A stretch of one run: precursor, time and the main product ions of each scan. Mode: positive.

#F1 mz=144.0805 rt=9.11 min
peak_mz	int
98.119	43
99.999	13
101.100	46
102.120	14
112.142	71
113.115	6
115.050	13
117.088	11
126.119	38
127.044	100

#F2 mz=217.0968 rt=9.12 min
peak_mz	int
144.127	48
145.096	100
171.100	19
185.083	5
198.198	6
199.088	8

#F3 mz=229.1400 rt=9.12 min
peak_mz	int
129.045	9
147.082	10
156.098	100
157.075	14
168.091	7
183.068	10
185.107	17
211.117	27

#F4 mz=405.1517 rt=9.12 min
peak_mz	int
145.184	27
171.190	4
173.186	100
332.212	17
345.180	20
359.201	16
362.208	13
387.211	6
388.166	48

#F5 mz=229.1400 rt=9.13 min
peak_mz	int
129.112	13
147.102	15
156.118	100
157.096	15
168.098	8
169.109	4
183.091	11
185.097	16
193.124	5
211.166	36

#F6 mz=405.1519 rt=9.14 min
peak_mz	int
173.217	100
332.246	17
345.216	20
359.264	17
362.268	13
387.273	5
388.215	48

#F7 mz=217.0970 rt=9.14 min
peak_mz	int
144.098	27
145.106	46
171.065	13
173.104	100
185.074	5
198.157	4
199.067	7

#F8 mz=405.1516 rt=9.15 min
peak_mz	int
145.182	26
146.170	5
173.172	100
332.244	15
345.213	19
359.243	17
362.222	13
387.250	6
388.171	47

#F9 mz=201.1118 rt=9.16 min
peak_mz	int
111.087	23
129.060	80
147.063	6
155.071	7
157.031	5
169.051	8
173.113	4
183.100	100
186.124	6

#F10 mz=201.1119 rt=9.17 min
peak_mz	int
111.076	26
129.084	84
147.101	7
155.052	7
157.022	6
169.021	8
171.131	4
183.094	100
186.101	8

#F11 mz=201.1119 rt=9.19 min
peak_mz	int
101.137	4
111.116	28
129.096	94
147.035	7
155.077	6
157.078	6
169.030	11
173.160	4
183.126	100
186.128	9

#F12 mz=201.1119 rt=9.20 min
peak_mz	int
101.116	4
111.116	26
129.088	89
147.087	5
155.056	7
157.014	6
169.050	7
173.142	4
183.141	100
186.157	7

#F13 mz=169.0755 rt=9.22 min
peak_mz	int
95.120	6
111.115	33
113.087	5
123.116	50
125.054	17
126.106	6
127.098	13
136.966	100
139.035	7
141.069	28
151.085	61
152.092	4

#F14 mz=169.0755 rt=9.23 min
peak_mz	int
109.026	20
111.059	32
123.072	46
125.037	16
126.054	4
127.097	10
136.966	100
141.104	25
150.158	6
151.078	55
152.036	6

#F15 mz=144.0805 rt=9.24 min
peak_mz	int
98.096	91
100.097	17
100.980	46
102.074	13
111.033	19
112.122	100
113.017	4
115.067	5
116.114	39
117.078	6
126.094	43
127.046	14
129.097	5

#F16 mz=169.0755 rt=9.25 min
peak_mz	int
95.078	6
109.099	18
112.130	5
123.103	46
124.999	17
127.066	14
133.022	7
136.992	100
139.077	6
141.091	27
151.069	52

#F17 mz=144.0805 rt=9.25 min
peak_mz	int
84.069	35
98.085	80
99.136	9
99.973	17
101.042	57
102.093	14
111.044	16
112.099	100
113.119	7
114.141	4
115.041	11
116.124	30
126.049	48
127.093	35
129.139	6

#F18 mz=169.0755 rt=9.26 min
peak_mz	int
81.110	14
107.079	9
123.051	68
124.152	12
125.129	28
126.091	6
127.118	19
133.023	8
137.068	100
139.109	20
140.038	6
141.001	24
150.084	5
151.005	88
152.037	9
155.159	5

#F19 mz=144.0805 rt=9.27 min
peak_mz	int
84.104	64
85.063	5
98.107	74
99.048	11
99.986	19
100.967	50
101.988	15
111.114	22
112.109	100
113.078	8
115.078	6
116.135	45
117.132	8
126.108	55
127.054	24
128.131	4

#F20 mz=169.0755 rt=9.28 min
peak_mz	int
70.062	7
85.053	7
95.111	5
113.155	12
123.103	36
125.165	18
127.109	12
133.039	10
137.106	100
138.066	5
139.081	7
141.014	38
148.984	5
151.124	45

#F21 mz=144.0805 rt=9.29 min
peak_mz	int
84.081	48
85.107	4
88.123	10
99.043	9
100.059	16
101.079	46
102.069	12
112.100	100
113.104	5
115.108	9
116.118	39
117.129	10
126.074	54
127.123	47

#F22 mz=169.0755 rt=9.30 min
peak_mz	int
109.141	16
111.117	14
123.160	62
125.051	13
126.081	9
127.131	9
137.013	100
138.054	5
139.141	8
141.112	36
150.157	6
151.182	90

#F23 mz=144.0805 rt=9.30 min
peak_mz	int
70.070	6
74.080	4
84.115	50
86.105	6
98.083	66
99.100	10
100.004	21
101.107	10
111.087	64
112.072	100
116.121	45
117.071	28
122.037	7
126.092	48
127.065	31
128.046	14

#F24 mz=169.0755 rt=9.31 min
peak_mz	int
85.107	10
95.125	11
107.138	9
113.055	8
123.071	64
124.147	5
125.087	24
126.064	9
127.162	11
137.064	100
139.122	7
141.120	20
146.092	4
151.129	62
152.167	5

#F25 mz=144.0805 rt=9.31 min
peak_mz	int
84.072	34
98.114	70
100.994	42
102.129	12
108.009	9
111.100	14
112.072	73
115.009	9
117.124	78
118.101	7
127.141	100
128.172	30

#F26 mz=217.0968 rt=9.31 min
peak_mz	int
144.866	97
156.127	9
171.144	100
173.113	88
188.050	19
200.075	12

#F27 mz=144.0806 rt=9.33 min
peak_mz	int
74.101	7
95.111	11
101.098	21
103.023	18
115.083	6
116.157	37
121.043	19
126.139	55
127.094	100
128.119	39

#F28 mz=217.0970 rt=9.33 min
peak_mz	int
156.125	9
171.101	100
173.102	85
188.045	20
200.051	10

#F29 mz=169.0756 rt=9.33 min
peak_mz	int
85.101	6
111.090	27
123.078	38
124.028	4
125.024	15
126.140	9
127.024	16
133.157	7
136.951	100
139.039	7
141.118	28
150.093	5
151.064	72
152.137	8

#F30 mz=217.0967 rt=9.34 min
peak_mz	int
156.205	7
171.117	100
173.108	93
188.057	18
200.065	11

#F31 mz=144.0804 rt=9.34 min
peak_mz	int
99.082	41
101.070	16
113.077	5
115.055	5
117.104	31
127.105	100
128.162	7

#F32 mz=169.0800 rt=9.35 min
peak_mz	int
85.107	6
92.125	5
123.159	34
133.165	5
136.998	100
141.120	21
142.094	11
151.171	47
152.174	5

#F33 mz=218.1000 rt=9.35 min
peak_mz	int
144.102	59
145.097	100
171.114	14
172.126	29
173.137	15
174.099	24
189.029	4

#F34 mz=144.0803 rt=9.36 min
peak_mz	int
100.081	8
100.966	8
102.116	20
116.065	17
117.048	100
126.162	41
127.061	71
129.056	8

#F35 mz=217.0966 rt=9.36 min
peak_mz	int
132.123	11
146.113	4
156.069	7
171.098	100
173.099	88
188.050	21
200.051	10

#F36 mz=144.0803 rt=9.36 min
peak_mz	int
101.077	11
115.084	5
117.137	17
118.116	11
127.039	100
128.064	6

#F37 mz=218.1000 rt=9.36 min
peak_mz	int
144.120	61
145.095	100
171.105	14
172.103	26
173.147	13
174.119	24

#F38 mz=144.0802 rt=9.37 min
peak_mz	int
98.126	22
101.066	7
112.075	9
127.067	100
128.138	5
129.168	8

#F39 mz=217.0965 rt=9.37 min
peak_mz	int
156.148	8
171.144	100
173.163	91
188.093	19
200.172	10

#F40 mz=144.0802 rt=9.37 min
peak_mz	int
99.019	32
100.880	12
117.010	19
127.012	100
128.077	5

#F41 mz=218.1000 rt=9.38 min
peak_mz	int
144.142	54
145.115	100
171.118	13
172.108	25
173.090	11
174.118	22
189.078	4

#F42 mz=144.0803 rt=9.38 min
peak_mz	int
100.036	5
101.103	29
102.109	10
111.021	7
112.087	28
127.143	100

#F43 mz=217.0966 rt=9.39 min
peak_mz	int
171.143	100
173.149	92
188.112	20
200.117	12

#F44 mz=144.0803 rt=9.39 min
peak_mz	int
99.120	29
101.086	12
113.114	4
117.050	10
118.085	6
127.064	100

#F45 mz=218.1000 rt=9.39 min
peak_mz	int
144.119	50
145.102	100
171.093	11
172.096	23
173.127	11
174.132	20
189.074	4

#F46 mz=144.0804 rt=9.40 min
peak_mz	int
74.061	5
88.084	16
100.097	15
101.033	55
111.113	6
112.131	26
115.043	18
117.109	47
126.162	18
127.114	100

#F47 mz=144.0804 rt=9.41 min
peak_mz	int
99.064	26
100.975	16
115.048	5
117.056	10
127.026	100

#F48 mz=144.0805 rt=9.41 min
peak_mz	int
98.068	51
99.073	21
100.975	83
102.135	10
112.108	71
113.014	7
115.021	8
116.098	13
116.978	37
117.971	20
126.130	16
127.112	100
128.077	17
134.925	7

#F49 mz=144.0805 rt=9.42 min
peak_mz	int
99.047	32
100.972	13
113.099	4
117.152	7
118.153	6
127.037	100

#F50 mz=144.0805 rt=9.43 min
peak_mz	int
84.076	36
98.076	37
99.137	21
100.063	17
101.048	57
111.136	13
112.139	49
112.885	4
115.054	8
116.083	23
117.062	14
127.082	100
128.089	7

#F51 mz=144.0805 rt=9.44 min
peak_mz	int
99.057	28
100.997	10
117.117	6
127.063	100

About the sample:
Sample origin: Homo sapiens
MS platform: LTQ Orbitrap Velos (Thermo Scientific)
Preparation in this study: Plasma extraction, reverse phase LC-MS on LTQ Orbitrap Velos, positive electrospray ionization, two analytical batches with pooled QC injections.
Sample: material: maternal plasma
Title: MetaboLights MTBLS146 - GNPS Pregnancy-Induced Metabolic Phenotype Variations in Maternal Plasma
